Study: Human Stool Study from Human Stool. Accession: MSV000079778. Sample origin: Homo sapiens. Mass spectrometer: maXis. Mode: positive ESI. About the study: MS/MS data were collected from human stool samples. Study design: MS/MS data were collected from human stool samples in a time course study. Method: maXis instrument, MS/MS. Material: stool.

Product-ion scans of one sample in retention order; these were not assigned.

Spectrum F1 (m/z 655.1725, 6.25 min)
m/z	RelativeIntensity
102.073	52.8
103.047	16.2
113.064	16.4
124.086	54.7
126.096	19.3
133.092	100.0
144.081	21.1
146.099	32.5
155.077	14.6
155.104	26.8
160.057	14.5
166.098	40.9
177.119	75.0
178.120	31.9
180.109	14.6
199.098	19.3
221.152	15.8
228.123	14.3
317.174	14.3
317.207	14.8
393.226	17.4
431.258	14.5

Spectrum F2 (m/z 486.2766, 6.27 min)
m/z	RelativeIntensity
126.096	9.2
140.112	11.0
144.081	6.9
177.116	7.1
180.107	17.9
182.087	23.8
233.078	9.6
273.131	8.9
273.231	8.8
285.132	8.8
286.141	14.2
301.164	16.7
329.158	10.8
345.156	19.8
346.162	42.8
347.171	14.6
361.187	86.3
362.191	13.3
412.339	7.7
426.247	20.9
430.346	14.6
486.275	100.0

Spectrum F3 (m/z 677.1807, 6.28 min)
m/z	RelativeIntensity
102.072	67.7
113.067	10.2
124.084	46.2
131.075	12.3
133.091	100.0
134.091	8.4
137.063	7.2
144.081	8.3
146.098	43.0
155.107	20.5
166.093	8.8
168.113	20.7
175.095	11.0
177.119	51.7
178.120	7.7
180.109	11.1
188.110	13.7
210.126	8.7
221.151	20.9
327.216	7.3
363.130	7.2
452.116	8.1

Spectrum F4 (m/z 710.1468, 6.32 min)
m/z	RelativeIntensity
89.058	7.6
102.064	43.8
111.069	9.2
113.055	8.6
124.075	37.6
131.063	9.6
133.081	100.0
144.069	19.5
146.088	32.7
152.050	8.1
155.092	21.1
161.109	7.0
166.081	19.6
168.101	22.1
177.104	42.4
178.105	6.4
188.097	11.4
190.110	7.1
199.113	5.7
201.100	7.5
221.130	17.6
232.117	7.8

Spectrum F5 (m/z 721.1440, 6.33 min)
m/z	RelativeIntensity
102.064	38.2
111.069	6.2
117.085	4.5
124.076	44.8
131.065	9.3
133.081	100.0
134.083	8.8
144.071	12.7
146.088	32.9
155.093	25.9
159.095	6.9
166.082	20.4
168.100	8.4
175.089	8.1
177.105	44.5
178.109	8.4
188.096	9.4
190.110	7.4
199.117	9.8
221.128	8.5
254.133	5.8
309.178	4.6

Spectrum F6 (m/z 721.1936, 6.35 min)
m/z	RelativeIntensity
102.071	40.9
124.083	32.8
126.094	6.5
133.088	100.0
144.078	10.3
146.096	39.0
155.069	7.7
155.102	23.6
159.104	6.4
164.096	10.3
166.093	17.1
168.107	7.9
175.096	8.0
177.116	64.9
180.103	8.9
181.047	6.8
188.109	13.2
199.129	14.9
210.120	8.7
221.141	15.1
309.198	7.9
445.109	7.9

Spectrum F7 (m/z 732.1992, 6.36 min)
m/z	RelativeIntensity
102.070	32.8
113.064	5.4
115.081	8.0
117.094	5.7
124.084	28.0
131.073	7.3
133.089	100.0
134.089	16.7
144.079	13.6
146.096	33.3
155.101	30.2
166.091	11.5
168.107	19.3
175.099	8.5
177.115	43.4
178.120	7.4
188.106	6.3
189.045	5.8
190.122	9.4
196.088	7.1
221.141	19.4
232.133	9.3

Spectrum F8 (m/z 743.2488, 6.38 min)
m/z	RelativeIntensity
102.076	36.1
113.070	7.8
117.102	6.2
124.090	29.9
131.082	6.5
133.096	100.0
144.088	27.9
146.103	18.0
152.071	4.9
155.109	16.6
159.110	6.6
166.103	15.1
168.119	10.8
175.106	13.2
176.111	4.9
177.125	64.1
178.128	9.4
188.116	9.8
199.138	8.5
210.132	9.6
221.154	6.1
265.182	5.6

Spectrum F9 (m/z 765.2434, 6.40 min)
m/z	RelativeIntensity
102.073	41.6
117.098	10.8
122.070	6.0
124.087	59.3
131.076	7.4
133.093	100.0
134.096	10.6
137.071	8.8
144.083	26.8
146.101	38.7
155.106	21.9
157.093	6.0
166.098	15.5
168.113	18.2
175.101	13.0
177.120	68.2
178.123	5.3
188.111	11.3
190.126	7.9
210.125	5.9
221.148	19.7
232.139	9.5

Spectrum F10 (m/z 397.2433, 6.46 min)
m/z	RelativeIntensity
109.029	61.0
110.072	57.6
117.070	65.2
127.109	55.1
137.061	56.8
155.072	54.2
156.022	56.8
157.096	83.9
190.042	54.2
211.106	67.8
213.086	100.0
240.108	61.9
260.174	55.9
273.154	59.3
274.121	65.2
280.023	55.1
316.116	60.2
331.212	88.1
339.216	73.7
345.176	78.0
351.170	83.9
355.190	58.5

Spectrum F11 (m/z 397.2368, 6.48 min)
m/z	RelativeIntensity
112.087	56.7
121.024	53.3
123.079	53.3
125.072	59.2
137.056	55.8
143.073	54.2
151.073	64.2
159.098	60.0
181.040	53.3
185.004	56.7
193.076	61.7
201.037	55.0
217.067	53.3
251.113	61.7
268.713	55.8
270.116	58.3
281.118	100.0
285.138	58.3
297.085	55.8
337.166	55.8
338.161	56.7
338.278	65.8

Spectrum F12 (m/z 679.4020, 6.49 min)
m/z	RelativeIntensity
102.067	44.1
117.090	9.2
124.080	38.4
131.069	7.8
133.085	100.0
134.088	9.3
144.075	37.4
146.092	31.2
155.097	20.6
166.088	20.4
168.106	8.9
175.095	7.8
177.110	71.6
178.114	7.0
188.100	19.3
210.114	9.9
221.135	19.9
232.125	8.1
254.138	7.5
393.205	7.9
437.227	8.1
481.256	6.6

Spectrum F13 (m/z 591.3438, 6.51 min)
m/z	RelativeIntensity
102.067	46.6
124.078	51.4
131.059	10.4
133.084	100.0
144.074	57.0
146.091	30.5
160.042	13.5
166.087	41.6
168.103	13.1
174.069	15.6
175.088	9.9
177.109	71.7
178.111	11.7
188.099	27.7
196.081	9.8
199.087	10.4
221.133	17.2
233.066	12.2
393.205	10.1
437.229	11.2
525.277	12.3
569.301	10.9

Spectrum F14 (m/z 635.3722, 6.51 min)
m/z	RelativeIntensity
95.050	16.4
102.067	64.5
117.089	13.9
124.078	33.9
130.043	17.6
133.083	100.0
137.060	23.5
144.073	44.4
146.089	46.4
155.095	48.1
166.086	30.5
168.104	31.1
177.109	80.1
188.099	18.6
199.120	14.7
214.112	14.8
219.116	21.7
233.062	13.8
243.144	15.3
277.088	20.2
284.127	14.0
315.160	30.2

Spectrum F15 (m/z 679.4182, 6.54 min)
m/z	RelativeIntensity
102.069	62.1
111.076	10.6
117.093	13.0
124.084	59.1
131.074	12.8
133.088	100.0
134.091	10.6
144.078	36.0
146.096	23.0
155.101	15.8
166.092	18.4
168.108	9.8
174.073	8.3
175.092	8.4
177.114	68.5
188.106	17.6
190.118	9.4
199.126	12.5
210.116	9.7
221.139	27.3
254.146	15.1
613.344	11.5

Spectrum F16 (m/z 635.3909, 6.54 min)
m/z	RelativeIntensity
102.070	41.8
124.081	26.4
133.087	100.0
134.089	18.6
144.079	37.5
146.096	23.9
152.064	16.3
160.046	15.4
166.091	19.5
174.075	15.5
177.114	83.6
188.104	33.2
221.140	17.5
233.072	20.1
240.114	15.6
251.079	18.1
277.101	18.4
303.115	14.8
306.166	14.5
328.163	14.3
331.177	17.4
349.192	14.4

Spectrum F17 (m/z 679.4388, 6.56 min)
m/z	RelativeIntensity
102.072	37.2
113.064	10.5
117.098	11.8
124.086	41.1
133.092	100.0
134.095	10.7
144.083	29.3
146.101	32.6
155.107	24.9
166.096	31.0
168.115	17.9
175.108	13.8
177.119	79.8
178.124	10.9
188.110	13.5
190.127	10.4
221.148	30.3
232.140	12.6
265.178	9.0
393.222	10.4
419.245	9.0
525.313	13.4

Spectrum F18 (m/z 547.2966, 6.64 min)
m/z	RelativeIntensity
102.063	55.9
113.054	11.7
117.085	13.3
124.073	38.0
133.078	100.0
134.079	17.1
137.052	15.7
144.068	20.8
146.086	39.4
147.089	9.0
152.050	9.5
155.088	10.5
166.079	13.4
168.097	14.7
174.062	20.9
175.083	12.3
177.101	61.3
196.073	12.2
221.124	20.5
265.145	8.8
349.159	12.6
437.204	11.0

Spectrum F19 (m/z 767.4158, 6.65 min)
m/z	RelativeIntensity
102.062	31.8
115.068	10.8
124.073	37.5
131.053	8.2
131.066	8.7
133.078	100.0
144.069	24.1
146.085	42.4
155.087	18.3
159.091	8.2
166.079	32.1
168.098	13.1
175.080	13.7
177.102	57.8
188.092	15.0
190.103	10.4
221.125	10.5
232.114	8.3
245.118	8.1
254.127	8.2
331.154	9.4
353.162	8.1

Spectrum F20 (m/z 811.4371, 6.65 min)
m/z	RelativeIntensity
102.062	41.7
113.051	15.6
117.086	16.4
124.074	37.5
131.062	12.4
133.078	85.9
144.068	42.7
146.083	28.8
157.076	13.4
164.083	17.9
166.078	38.2
168.096	15.6
175.084	17.5
177.101	100.0
178.103	22.6
188.092	50.8
210.101	20.8
221.124	22.1
232.114	24.9
276.136	12.4
298.162	12.5
525.252	12.7

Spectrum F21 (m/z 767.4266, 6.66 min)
m/z	RelativeIntensity
102.062	31.3
113.056	12.6
117.086	23.8
124.076	65.5
131.063	16.5
133.079	100.0
144.072	40.2
146.086	33.3
155.092	14.5
161.049	12.6
166.080	29.4
168.099	17.0
175.082	15.2
177.104	60.2
188.092	26.3
210.104	18.2
221.125	33.0
221.202	12.5
243.141	15.1
254.130	25.6
279.808	13.6
309.172	19.1

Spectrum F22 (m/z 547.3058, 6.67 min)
m/z	RelativeIntensity
102.064	93.8
113.054	12.9
124.074	31.6
133.080	100.0
144.071	25.5
146.084	23.7
147.031	13.9
155.089	20.4
166.081	25.7
168.098	20.4
174.063	18.7
175.075	23.0
177.104	81.8
178.107	20.2
188.093	20.5
195.074	15.4
196.073	14.8
207.040	13.0
221.129	20.5
233.054	17.9
240.101	17.8
349.166	14.7

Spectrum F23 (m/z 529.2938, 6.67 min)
m/z	RelativeIntensity
102.064	28.3
124.075	25.6
133.079	100.0
137.057	19.2
144.070	26.1
152.053	36.8
160.040	26.3
166.082	23.1
168.098	22.4
174.065	28.9
175.084	20.7
177.105	48.2
182.049	24.2
188.097	18.7
189.034	17.4
190.111	29.3
196.076	21.8
199.085	17.9
210.109	18.4
277.082	36.8
306.132	22.7
525.271	17.9

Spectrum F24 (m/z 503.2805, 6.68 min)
m/z	RelativeIntensity
102.064	36.8
124.073	32.7
133.080	100.0
134.085	19.8
137.055	52.5
146.090	43.8
152.051	30.6
168.100	14.5
174.062	38.1
175.075	20.4
177.105	34.9
182.050	19.8
189.034	20.4
196.073	14.2
201.153	18.2
207.088	23.0
239.136	18.8
249.107	19.6
321.103	19.8
337.162	18.8
391.168	14.4
469.229	14.2

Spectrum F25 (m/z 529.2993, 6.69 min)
m/z	RelativeIntensity
102.065	62.7
124.076	23.8
131.052	22.5
133.082	100.0
137.059	42.7
138.027	27.7
139.044	35.4
144.072	52.6
146.089	39.0
147.033	37.2
152.053	49.8
155.093	25.2
166.083	32.9
174.066	36.9
177.106	60.7
196.078	26.0
207.043	42.2
218.097	23.7
232.116	25.7
233.059	30.2
262.113	22.4
437.222	23.7

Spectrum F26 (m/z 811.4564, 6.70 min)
m/z	RelativeIntensity
102.064	62.4
111.040	20.2
113.057	15.6
117.089	40.0
124.077	38.3
131.064	20.1
133.081	67.8
144.070	50.4
146.090	32.0
155.096	26.0
161.111	25.4
166.081	48.6
168.097	44.8
175.086	24.5
177.106	100.0
178.110	16.9
180.098	16.9
181.083	14.9
188.092	18.1
210.110	20.9
221.126	15.8
471.725	15.9

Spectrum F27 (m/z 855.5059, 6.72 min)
m/z	RelativeIntensity
102.066	20.8
131.071	14.9
133.084	100.0
136.074	17.1
139.112	11.0
144.077	16.5
145.080	11.0
146.091	26.4
155.093	11.2
156.076	11.4
166.092	34.9
175.096	13.9
177.110	39.0
188.105	13.5
190.122	10.8
210.117	16.5
221.136	20.3
229.804	11.4
232.115	11.8
247.173	11.1
584.271	12.6
658.854	11.5

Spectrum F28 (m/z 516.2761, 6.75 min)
m/z	RelativeIntensity
124.081	13.0
133.087	28.1
146.092	17.7
152.108	39.7
177.116	16.7
189.044	12.0
196.088	12.6
210.109	10.8
251.080	13.5
285.120	14.0
287.140	14.0
303.109	12.2
323.219	11.6
345.146	100.0
346.153	41.4
347.157	19.6
359.164	75.5
360.169	15.3
452.226	11.6
469.235	14.6
484.249	66.1
485.249	27.5

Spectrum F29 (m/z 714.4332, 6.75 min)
m/z	RelativeIntensity
102.071	91.1
111.074	18.6
113.062	23.3
120.082	18.6
124.082	53.3
131.069	15.7
133.088	100.0
134.088	15.9
144.078	40.4
146.095	25.1
155.102	33.1
168.107	27.7
177.115	58.4
178.118	16.9
188.106	37.9
190.125	36.2
210.119	28.3
219.118	16.2
221.137	23.3
249.167	14.6
393.210	16.2
667.390	15.3

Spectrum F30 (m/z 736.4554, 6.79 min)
m/z	RelativeIntensity
102.071	36.3
124.084	64.2
127.124	19.1
132.078	18.6
133.089	100.0
144.082	50.8
146.095	42.3
155.099	26.2
166.092	42.7
177.115	64.6
177.140	18.6
178.117	24.1
196.092	27.4
207.786	21.6
221.145	23.0
222.157	20.7
309.200	18.6
329.134	19.3
375.204	23.2
393.213	23.4
509.212	20.0
594.649	21.6

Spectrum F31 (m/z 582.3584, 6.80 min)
m/z	RelativeIntensity
102.070	73.7
124.085	32.9
129.105	18.9
133.089	100.0
144.082	34.6
166.089	23.1
168.109	27.4
177.117	56.3
179.106	23.1
189.051	21.2
221.145	17.6
229.121	21.4
233.075	27.6
234.079	17.6
269.130	18.3
297.126	45.8
331.185	18.9
337.179	25.7
437.242	18.5
507.296	21.4
538.264	29.7
565.276	18.9

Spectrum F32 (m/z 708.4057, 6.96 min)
m/z	RelativeIntensity
102.072	10.5
133.085	10.7
136.070	8.0
146.057	16.3
177.111	8.4
181.047	8.2
198.188	13.0
203.103	7.7
226.180	9.0
269.174	6.2
286.135	6.3
301.152	6.0
310.170	6.0
326.119	7.1
449.189	9.4
466.210	14.6
467.211	8.4
468.174	6.7
479.226	6.5
662.379	7.6
667.813	6.6
708.403	100.0

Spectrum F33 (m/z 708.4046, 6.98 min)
m/z	RelativeIntensity
102.068	15.0
120.080	9.9
129.101	15.3
146.059	37.4
175.090	11.4
198.187	16.9
222.188	11.5
259.107	9.8
279.133	12.6
290.147	17.0
310.182	13.6
311.180	28.4
336.157	11.1
337.148	10.4
438.224	12.0
449.184	11.5
456.228	11.9
466.205	18.2
467.220	11.1
705.399	39.6
706.405	20.5
708.403	100.0

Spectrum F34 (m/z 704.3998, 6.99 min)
m/z	RelativeIntensity
129.103	15.3
146.061	46.9
155.081	10.4
166.087	8.8
182.081	8.1
222.187	40.5
223.190	9.0
229.131	8.0
245.124	11.3
250.174	12.8
273.121	21.2
274.149	19.4
290.147	17.2
293.148	9.7
310.174	57.4
311.180	18.5
336.152	21.9
395.236	12.4
410.202	7.9
455.226	48.7
456.226	12.0
704.404	100.0

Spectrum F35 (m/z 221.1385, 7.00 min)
m/z	RelativeIntensity
79.928	9.8
90.044	12.0
94.940	8.8
116.000	12.2
121.034	9.3
131.049	9.1
135.044	8.6
136.930	10.5
141.993	8.9
149.023	100.0
149.066	9.3
150.026	18.2
165.054	10.5
167.042	10.3
177.049	10.0
179.084	11.7
181.065	9.8
185.132	8.8
190.960	13.1
191.010	12.0
203.223	9.1
209.082	8.9

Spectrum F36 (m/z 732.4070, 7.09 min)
m/z	RelativeIntensity
102.065	4.0
113.075	4.7
137.095	4.3
146.059	7.2
173.084	4.5
222.182	10.5
245.122	4.3
279.134	4.8
286.125	5.2
299.127	4.0
305.103	5.5
321.161	7.6
421.183	4.6
424.190	6.7
438.202	7.4
449.175	8.9
466.207	25.4
467.205	6.6
578.156	4.1
594.263	5.2
637.263	4.6
732.406	100.0

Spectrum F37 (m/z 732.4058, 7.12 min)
m/z	RelativeIntensity
102.058	6.1
109.035	6.1
115.089	14.5
146.059	12.5
175.111	6.7
203.099	6.3
215.115	6.7
222.185	9.6
223.186	8.6
244.121	7.2
269.128	6.2
279.136	7.8
280.135	8.4
305.115	6.4
321.158	11.7
438.214	6.1
439.203	6.0
466.204	27.3
467.213	11.0
483.230	9.8
730.370	7.1
732.406	100.0

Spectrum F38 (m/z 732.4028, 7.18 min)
m/z	RelativeIntensity
109.103	15.9
124.083	15.0
133.086	14.0
152.068	14.0
177.105	23.8
221.136	14.4
246.116	15.9
282.111	14.6
285.138	26.9
315.129	14.2
321.151	25.0
441.229	17.1
443.028	16.3
450.175	16.9
466.210	38.4
522.256	14.6
524.197	14.4
533.747	18.0
574.500	15.0
595.353	20.3
636.225	14.4
732.406	100.0

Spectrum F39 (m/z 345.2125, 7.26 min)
m/z	RelativeIntensity
109.070	25.6
145.049	25.0
146.058	64.4
147.057	42.2
158.055	24.7
162.056	26.6
170.060	29.7
184.071	31.6
187.089	18.7
190.052	19.8
200.090	18.9
206.063	33.9
207.071	26.4
215.053	18.9
216.067	43.4
219.071	41.6
240.233	74.8
284.199	82.9
285.196	100.0
285.235	40.3
286.197	41.6
345.210	19.8

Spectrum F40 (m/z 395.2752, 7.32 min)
m/z	RelativeIntensity
154.080	13.1
158.015	12.9
164.072	12.4
181.060	12.5
183.120	15.8
195.157	13.1
201.162	12.2
205.103	12.5
228.061	12.2
248.097	15.4
248.943	15.4
250.951	12.5
280.064	14.6
291.098	12.9
303.179	16.0
304.076	13.3
309.152	13.5
317.206	12.4
339.294	13.3
372.187	12.7
393.275	18.1
395.276	100.0

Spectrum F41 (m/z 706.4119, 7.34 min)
m/z	RelativeIntensity
129.104	17.5
136.074	11.0
137.057	9.0
146.060	47.8
166.082	8.5
224.199	15.0
252.194	17.4
274.154	16.2
275.155	9.4
290.156	10.7
310.176	75.9
311.174	18.4
336.154	25.8
336.207	10.4
369.255	11.9
397.245	25.5
398.254	13.7
410.209	16.1
455.227	42.5
456.227	12.0
457.218	8.3
706.415	100.0

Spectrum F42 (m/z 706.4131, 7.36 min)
m/z	RelativeIntensity
118.064	10.2
129.102	34.8
146.060	49.0
147.112	15.4
155.080	10.5
224.199	49.5
228.098	13.8
245.124	18.2
252.192	11.9
273.122	12.1
274.153	12.8
290.148	12.2
293.148	16.4
310.174	68.6
320.118	11.0
336.154	31.9
397.249	31.2
398.201	9.3
438.201	8.6
455.225	58.0
456.233	33.8
706.412	100.0

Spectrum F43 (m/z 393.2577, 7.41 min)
m/z	RelativeIntensity
107.085	22.3
121.100	25.2
131.085	22.2
135.116	27.5
147.118	30.2
161.130	31.4
187.144	26.1
197.132	21.2
199.148	17.2
201.160	19.2
202.170	22.3
213.160	24.8
215.179	90.6
217.155	17.3
225.164	23.1
261.188	18.2
327.264	64.4
328.272	18.3
333.245	23.8
337.248	19.5
355.265	29.4
393.255	100.0

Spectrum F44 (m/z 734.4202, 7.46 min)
m/z	RelativeIntensity
146.058	20.5
155.070	4.0
183.112	4.3
224.201	6.6
228.098	4.1
257.141	6.3
279.122	6.6
285.133	6.0
299.141	5.3
302.122	4.0
303.150	4.6
321.149	6.2
322.153	4.4
421.183	4.1
438.209	5.4
466.207	20.9
467.208	10.6
692.395	5.6
692.417	5.1
716.399	5.2
717.390	4.8
734.421	100.0

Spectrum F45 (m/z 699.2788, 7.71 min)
m/z	RelativeIntensity
137.028	9.0
146.057	6.2
186.139	6.1
216.063	6.1
229.156	5.6
237.076	5.6
266.120	6.0
286.145	10.5
286.349	6.4
287.145	11.5
305.208	6.9
413.262	6.8
437.192	6.7
471.887	5.6
524.291	5.7
534.357	5.6
548.757	6.0
562.257	18.1
563.255	23.0
564.264	7.8
565.265	12.7
699.284	100.0

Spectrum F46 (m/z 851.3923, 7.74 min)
m/z	RelativeIntensity
110.073	7.8
127.043	8.0
143.070	7.8
152.073	8.0
251.070	8.9
325.139	7.8
409.408	7.8
419.268	13.3
437.190	100.0
438.191	26.3
458.256	7.8
493.176	9.0
502.712	8.8
503.170	8.9
543.925	8.0
592.601	8.6
607.177	13.2
612.360	8.5
665.487	7.8
681.826	7.9
701.207	8.3
756.241	8.6

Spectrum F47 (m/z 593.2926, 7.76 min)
m/z	RelativeIntensity
118.065	33.9
135.118	14.6
146.060	100.0
147.064	24.8
158.059	17.3
175.084	21.1
182.154	59.0
203.079	70.3
210.146	42.0
219.075	26.9
236.106	15.5
265.082	15.5
281.131	14.6
282.109	53.5
293.125	29.0
322.123	15.7
324.115	17.5
325.207	15.1
327.134	39.3
339.135	17.3
423.164	16.3
470.254	15.0

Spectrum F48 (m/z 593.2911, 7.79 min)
m/z	RelativeIntensity
118.064	18.1
120.080	25.5
137.062	21.0
146.060	100.0
153.131	21.8
177.106	19.2
180.103	27.3
182.157	32.3
183.157	18.1
203.080	56.3
219.077	29.5
228.106	20.1
236.104	20.1
265.089	35.2
282.108	54.6
293.122	18.3
327.129	23.8
328.133	24.0
367.128	19.2
379.129	18.1
437.188	18.6
470.262	23.1

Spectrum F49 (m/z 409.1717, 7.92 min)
m/z	RelativeIntensity
119.086	22.5
137.092	10.6
145.099	36.4
149.132	10.4
155.009	11.3
159.115	15.9
172.127	10.6
173.127	15.3
178.076	10.6
213.162	13.0
220.184	12.1
245.240	12.7
246.159	11.5
260.188	11.0
308.197	12.5
309.254	40.7
313.032	10.6
331.215	11.5
337.258	17.7
355.261	32.4
373.273	11.2
409.172	100.0

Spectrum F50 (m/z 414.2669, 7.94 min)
m/z	RelativeIntensity
95.054	11.5
107.086	21.5
119.085	100.0
129.058	14.6
133.066	17.5
133.102	10.4
135.083	15.4
136.084	13.9
157.103	12.0
159.112	22.4
161.134	16.7
171.122	19.7
175.140	22.4
191.137	12.6
199.158	11.2
253.194	14.9
288.148	10.8
357.275	11.5
381.305	12.3
399.115	10.4
412.240	11.4
414.265	48.9

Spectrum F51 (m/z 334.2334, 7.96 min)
m/z	RelativeIntensity
112.090	5.5
123.046	18.1
124.003	5.6
148.084	7.1
149.057	5.5
149.107	5.3
161.000	5.4
163.075	10.7
173.122	6.7
173.999	5.3
182.153	5.6
191.105	5.3
195.768	5.7
203.069	5.6
213.159	6.7
220.934	5.8
222.094	5.3
224.196	12.7
249.097	5.3
291.152	5.4
299.225	5.7
334.234	100.0

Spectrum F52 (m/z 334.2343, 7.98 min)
m/z	RelativeIntensity
102.003	10.8
109.103	15.0
123.043	42.7
135.079	11.1
137.057	16.5
143.045	11.0
150.089	11.0
172.949	14.0
193.118	9.6
202.873	9.6
212.069	10.5
221.158	9.5
224.202	9.6
226.143	14.0
227.059	9.9
227.101	11.3
239.955	11.4
247.156	11.7
257.083	9.6
259.127	13.1
329.966	10.2
334.235	100.0

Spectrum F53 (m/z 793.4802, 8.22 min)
m/z	RelativeIntensity
116.075	3.9
119.086	5.5
155.071	6.1
192.065	4.9
221.044	4.0
256.193	4.4
307.213	4.7
321.048	3.9
377.253	5.6
379.281	23.5
380.286	8.2
386.296	4.0
413.137	4.1
437.191	100.0
437.271	4.8
438.192	29.1
439.201	9.4
474.365	3.8
477.765	4.3
525.262	3.9
560.354	4.2
640.468	3.8

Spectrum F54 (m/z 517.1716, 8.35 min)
m/z	RelativeIntensity
123.025	9.1
141.067	9.4
159.122	9.1
184.075	16.7
213.033	10.1
219.037	9.4
241.047	9.5
332.178	9.0
395.319	9.4
396.419	9.2
397.666	9.9
413.231	11.5
431.252	9.1
435.219	11.7
440.217	10.1
447.517	9.5
449.261	19.1
450.254	9.0
453.859	9.1
487.377	9.5
515.371	24.9
517.170	100.0

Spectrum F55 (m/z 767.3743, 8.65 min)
m/z	RelativeIntensity
155.068	5.3
173.089	6.5
196.100	3.7
197.132	4.2
223.079	3.5
259.173	3.9
285.191	4.2
297.146	3.8
299.254	4.3
303.119	4.8
307.232	3.7
349.199	11.7
350.275	4.8
371.202	4.1
373.213	4.4
377.266	4.9
437.191	100.0
437.274	4.2
438.194	36.2
439.191	6.8
530.231	3.7
591.200	3.9

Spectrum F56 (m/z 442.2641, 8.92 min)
m/z	RelativeIntensity
98.986	32.5
133.101	5.1
149.100	4.3
154.945	4.8
155.010	100.0
156.018	4.7
163.106	5.5
163.150	6.9
165.092	6.2
173.021	9.3
177.166	4.4
189.169	4.6
190.073	4.7
201.163	10.6
229.047	6.8
247.124	4.3
247.215	4.8
282.288	4.5
299.257	4.8
339.108	4.3
352.324	4.8
439.272	5.0

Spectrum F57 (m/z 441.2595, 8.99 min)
m/z	RelativeIntensity
98.984	34.1
105.066	7.4
117.067	6.1
135.084	7.0
137.011	4.8
142.100	5.0
147.056	4.5
154.918	4.7
155.010	100.0
157.097	8.9
160.079	4.5
165.088	6.7
173.021	11.4
174.974	4.7
175.114	5.6
184.117	4.5
189.162	5.2
228.137	4.8
229.045	5.8
352.249	4.7
439.280	14.2
441.258	5.4

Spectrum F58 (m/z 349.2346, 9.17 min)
m/z	RelativeIntensity
125.104	13.1
140.046	12.0
149.132	13.1
165.091	20.5
180.067	13.9
181.186	12.8
182.094	11.5
187.150	11.3
193.078	11.8
197.133	12.4
223.100	12.9
227.117	11.6
235.058	12.0
251.071	11.3
252.285	12.2
279.113	19.6
303.184	12.0
306.122	12.2
311.186	31.2
329.191	20.5
347.179	14.6
349.234	100.0

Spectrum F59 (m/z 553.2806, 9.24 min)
m/z	RelativeIntensity
120.087	12.8
148.017	7.7
184.076	8.7
213.137	7.0
240.126	8.2
267.181	7.3
275.162	7.0
294.196	9.7
311.190	7.9
361.166	9.6
414.227	8.5
452.233	16.4
453.252	7.3
495.271	8.0
510.313	8.0
520.248	7.6
523.262	7.1
525.281	16.2
526.288	7.6
538.266	10.1
551.374	8.6
553.280	100.0

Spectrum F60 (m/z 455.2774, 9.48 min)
m/z	RelativeIntensity
97.031	6.9
98.985	27.0
100.995	6.9
111.857	6.3
119.086	6.9
141.056	6.5
143.073	8.3
144.092	6.8
147.114	8.9
149.131	8.3
155.010	100.0
156.014	11.7
161.131	10.7
173.016	9.9
187.116	6.8
191.029	6.8
201.166	6.9
302.105	7.0
327.190	6.6
366.259	6.7
409.347	9.2
453.286	15.1

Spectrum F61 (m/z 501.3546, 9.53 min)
m/z	RelativeIntensity
119.084	10.4
121.101	12.0
135.113	19.7
163.144	16.4
175.085	11.2
182.044	13.2
189.165	11.8
198.972	15.5
234.063	10.3
262.999	11.7
278.179	10.4
293.197	13.9
309.173	10.1
310.072	10.7
325.955	11.8
333.233	10.6
340.930	11.2
371.200	10.4
407.196	15.9
424.332	11.0
499.371	24.5
501.353	100.0

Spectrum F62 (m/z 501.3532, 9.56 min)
m/z	RelativeIntensity
111.081	9.7
143.082	9.8
147.078	10.4
173.021	14.4
175.150	10.0
188.933	10.3
198.977	11.7
206.167	10.3
207.077	10.0
210.116	10.7
214.163	10.0
217.003	10.0
247.170	20.6
311.021	13.0
343.261	10.7
371.177	10.0
387.259	10.9
407.193	10.3
437.316	11.2
471.276	10.4
499.379	31.1
501.356	100.0

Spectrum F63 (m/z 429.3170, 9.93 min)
m/z	RelativeIntensity
47.975	13.9
115.038	20.8
131.084	11.4
143.084	14.5
145.062	11.1
147.116	15.2
161.134	16.1
163.153	11.5
164.087	10.2
165.091	13.9
180.932	10.6
183.129	10.5
201.157	11.2
206.047	10.6
229.193	11.5
255.208	16.8
279.237	10.2
281.087	10.6
283.213	10.9
289.218	12.7
343.154	10.8
429.314	100.0
